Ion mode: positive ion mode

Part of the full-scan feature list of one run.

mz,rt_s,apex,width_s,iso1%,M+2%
186.961,605,3.8e1,5,-,-
111.986,606,2.5e1,6,-,-
110.018,606,2.4e1,42,-,-
139.991,607,2.7e1,17,-,-
141.959,608,3.9e1,13,-,-
460.271,609,5.9e1,13,39,-
115.962,610,2.3e1,4,-,-
186.959,611,3.1e1,6,-,-
437.194,611,2.7e1,4,-,-
346.295,612,4.4e1,10,-,-
360.311,612,3.4e1,4,-,-
337.239,612,6.4e1,10,-,-
111.519,613,2.1e1,7,-,-
733.294,614,2.4e1,6,-,-
360.310,615,5.1e1,4,-,-
571.241,615,2.8e1,7,-,-
139.989,615,2.4e1,7,-,-
360.314,615,4.7e1,11,35,-
615.304,615,2.2e1,7,-,-
355.280,616,2.1e1,7,-,-
678.383,617,2.1e1,8,-,-
704.828,617,2.1e1,6,-,-
498.316,618,5.5e1,8,-,-
705.335,618,4.1e1,6,-,-
1033.548,618,2.8e1,10,-,-
368.141,619,3.9e1,2,-,-
571.248,619,3.0e1,6,-,-
1033.528,619,2.7e1,8,63,-
262.229,619,2.5e1,13,-,-
568.239,619,2.4e1,10,-,-
705.317,620,4.2e1,2,-,-
696.401,620,2.2e1,4,-,-
498.309,621,6.7e1,11,-,-
660.371,621,5.7e1,3,-,-
1032.529,621,5.1e1,13,-,-
732.291,621,4.2e1,12,-,-
705.838,622,2.8e1,9,-,-
569.232,622,2.2e1,4,-,-
404.334,623,2.3e1,8,-,-
346.300,623,2.0e1,4,-,-
1210.147,623,2.1e1,10,-,-
141.962,624,3.4e1,6,-,-
571.239,624,2.7e1,8,-,-
115.966,624,2.3e1,9,-,-
701.357,624,5.8e1,12,-,-
243.216,624,2.3e1,4,-,-
707.322,624,2.2e1,4,-,-
366.145,625,4.5e1,16,-,-
704.328,625,3.7e1,4,70,-
706.338,625,3.6e1,9,-,-
732.300,625,2.8e1,6,-,-
573.236,625,2.0e1,8,55,-
477.283,625,7.2e1,9,-,-
678.372,625,2.5e1,3,-,-
569.245,625,2.1e1,2,-,-
368.143,626,4.3e1,15,-,-
702.367,626,2.7e1,4,-,-
1375.721,626,2.5e1,3,-,-
521.283,627,5.1e1,3,-,-
1209.906,627,2.7e1,7,-,-
113.967,627,3.8e1,5,-,-
478.286,628,2.0e1,4,-,-
141.958,629,3.2e1,5,-,-
677.375,629,2.3e1,3,-,-
540.308,630,3.5e1,9,-,-
706.839,630,2.0e1,12,-,-
367.150,631,6.3e1,5,-,-
696.411,631,2.9e1,4,-,-
673.301,632,4.1e1,6,-,-
706.325,632,3.6e1,4,-,-
731.293,632,8.3e1,22,-,-
243.215,632,2.8e1,9,-,-
1153.633,632,2.7e1,5,-,-
497.306,633,5.1e1,7,-,-
633.278,633,2.3e1,5,-,-
516.318,634,2.6e1,13,-,-
733.300,635,4.5e1,7,-,-
673.293,635,2.8e1,6,-,-
309.210,635,2.2e1,5,-,-
262.226,635,2.6e1,8,-,-
492.271,636,5.6e1,26,-,-
702.369,636,2.5e1,3,-,-
677.368,636,3.2e1,3,-,-
732.295,637,3.8e1,17,-,-
100.509,637,2.5e1,4,-,-
498.294,639,3.6e1,6,-,-
702.362,639,3.2e1,3,-,-
707.321,639,2.1e1,3,-,-
705.827,639,3.7e1,5,-,-
130.967,639,2.8e1,18,-,-
659.355,640,4.1e1,7,-,-
1152.651,640,3.3e1,11,-,-
367.644,640,3.0e1,8,-,-
1375.725,640,2.5e1,13,-,-
577.277,640,3.1e1,9,-,-
704.840,640,3.0e1,6,-,-
1046.555,640,2.1e1,7,-,-
497.315,641,6.1e1,13,-,-
705.331,641,5.3e1,15,73,-
706.325,641,3.8e1,7,-,-
